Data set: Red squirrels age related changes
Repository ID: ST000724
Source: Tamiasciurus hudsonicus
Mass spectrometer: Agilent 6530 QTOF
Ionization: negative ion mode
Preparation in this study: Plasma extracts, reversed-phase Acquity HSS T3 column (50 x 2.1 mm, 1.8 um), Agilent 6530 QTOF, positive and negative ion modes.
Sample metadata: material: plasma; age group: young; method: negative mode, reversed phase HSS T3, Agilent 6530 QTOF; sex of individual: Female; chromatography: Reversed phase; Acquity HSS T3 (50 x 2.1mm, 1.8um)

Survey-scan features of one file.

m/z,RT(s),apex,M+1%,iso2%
504.254,1484,3.5e3,42,43
98.939,1484,3.5e3,-,-
221.947,1484,3.2e3,-,-
488.279,1484,2.9e3,-,-
906.596,1484,2.7e3,65,-
552.268,1484,2.3e3,37,41
391.287,1484,2.2e3,-,-
512.281,1484,3.5e3,-,-
134.865,1484,2.8e3,-,-
566.250,1484,2.7e3,30,38
118.925,1484,2.0e3,-,-
628.553,1485,3.9e3,44,-
846.556,1485,3.3e3,56,22
767.652,1485,2.1e3,-,-
786.565,1485,3.3e3,49,26
902.521,1487,1.6e3,67,-
884.563,1487,1.1e4,52,20
728.524,1487,1.0e4,50,14
806.550,1487,9.9e3,45,47
952.549,1487,1.8e3,61,31
218.954,1488,2.4e3,-,-
159.948,1488,2.3e3,-,-
173.930,1489,1.0e4,-,-
844.564,1489,5.5e3,57,-
163.898,1489,2.0e3,-,-
820.559,1489,2.0e3,-,-
596.527,1489,7.7e3,42,10
922.580,1489,6.7e3,46,16
880.582,1490,3.7e3,45,15
231.931,1490,2.6e3,-,-
119.909,1490,2.0e3,-,-
203.972,1490,1.9e3,-,-
586.499,1490,1.7e3,47,38
362.947,1490,1.6e3,-,-
217.952,1490,1.2e4,-,-
857.595,1490,1.9e3,-,-
801.610,1491,3.0e3,-,-
788.581,1492,7.8e3,48,-
760.530,1492,5.5e3,55,24
862.585,1492,3.5e3,56,-
